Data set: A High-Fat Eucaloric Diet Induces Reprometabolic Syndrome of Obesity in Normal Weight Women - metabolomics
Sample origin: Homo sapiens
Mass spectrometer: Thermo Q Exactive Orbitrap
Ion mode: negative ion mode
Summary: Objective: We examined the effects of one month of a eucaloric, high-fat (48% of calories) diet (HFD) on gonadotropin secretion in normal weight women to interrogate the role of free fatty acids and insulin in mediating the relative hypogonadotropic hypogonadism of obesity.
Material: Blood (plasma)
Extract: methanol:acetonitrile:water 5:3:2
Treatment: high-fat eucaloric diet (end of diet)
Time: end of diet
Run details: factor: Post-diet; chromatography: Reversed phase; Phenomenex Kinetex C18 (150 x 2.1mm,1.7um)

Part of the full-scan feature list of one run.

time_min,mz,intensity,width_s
0.68,150.038,8.1e4,1
0.68,334.126,8.0e4,2
0.68,277.074,7.1e4,3
0.68,198.075,7.1e4,1
0.68,467.063,6.6e4,1
0.68,165.018,6.0e4,2
0.68,161.099,5.6e4,7
0.68,169.086,5.3e4,1
0.68,205.052,5.2e4,3
0.68,165.076,5.1e4,1
0.68,156.065,3.8e4,6
0.68,155.070,3.7e4,3
0.68,116.931,2.4e4,5
0.68,130.943,2.2e5,3
0.68,100.932,1.8e5,3
0.68,346.011,1.7e5,9
0.68,283.994,1.5e5,9
0.68,171.102,1.3e5,2
0.68,134.046,1.1e5,3
0.68,116.971,9.4e4,4
0.68,285.003,9.1e4,5
0.68,164.895,8.6e4,38
0.68,283.030,8.2e4,3
0.68,164.512,4.4e4,5
0.68,237.015,4.0e4,5
0.68,121.030,3.9e4,4
0.68,118.968,3.0e4,3
0.68,128.971,2.7e4,4
0.69,153.016,1.0e5,5
0.69,245.028,3.1e4,3
0.69,115.006,2.9e4,16
0.69,125.071,2.4e4,5
0.70,381.978,1.4e5,8
0.70,441.060,2.3e4,4
0.70,108.044,1.9e4,5
0.70,160.892,1.5e5,53
0.70,331.995,1.1e5,9
0.70,160.935,7.4e4,5
0.70,150.889,7.3e4,7
0.70,151.050,5.7e4,6
0.70,154.927,5.1e4,4
0.70,142.995,4.7e4,6
0.70,294.994,3.2e4,5
0.70,235.974,2.9e4,45
0.70,129.018,2.9e4,6
0.70,174.886,2.8e4,17
0.70,109.994,2.8e4,4
0.70,124.039,2.7e4,18
0.70,313.053,2.7e4,2
0.70,134.896,2.7e4,4
0.70,403.926,2.6e4,5
0.70,132.945,2.6e4,5
0.70,162.066,2.6e4,4
0.70,178.972,2.5e4,4
0.70,96.055,2.3e4,6
0.70,159.938,2.0e4,4
0.70,185.118,1.9e4,3
0.70,174.076,1.8e4,5
0.70,202.987,1.7e4,13
0.70,142.061,1.6e4,32
0.71,108.995,3.6e5,5
0.71,143.915,1.9e5,6
0.71,85.039,1.8e5,8
0.71,155.065,1.2e5,7
0.71,99.005,1.2e5,7
0.71,92.927,6.7e4,5
0.71,160.061,4.8e4,8
0.71,212.020,4.3e4,7
0.71,201.025,3.1e4,6
0.71,153.066,2.9e4,4
0.71,115.002,2.7e4,11
0.71,98.955,2.5e4,13
0.71,133.040,2.4e4,46
0.71,108.055,2.3e4,6
0.71,146.024,2.2e4,10
0.71,126.066,2.0e4,4
0.71,81.044,1.9e4,6
0.71,126.055,1.8e4,7
0.71,252.039,1.8e4,4
0.71,83.032,1.6e4,6
0.72,115.919,1.3e5,14
0.72,176.043,1.1e5,9
0.72,138.986,3.3e4,4
0.72,210.921,2.0e4,9
0.72,144.974,2.0e4,7
0.72,148.988,6.1e4,5
0.72,198.954,4.9e4,5
0.72,118.950,2.7e4,6
0.72,383.987,2.4e4,5
0.72,88.976,1.9e4,3
0.72,196.894,1.7e4,6
0.72,258.921,1.5e4,7
0.73,216.853,6.5e4,11
0.73,186.973,4.1e4,6
0.73,325.982,3.0e4,5
0.73,171.498,2.7e4,6
0.73,117.003,1.8e4,6
0.73,217.854,1.6e4,8
0.73,180.965,1.6e4,12
0.73,185.154,1.5e4,28
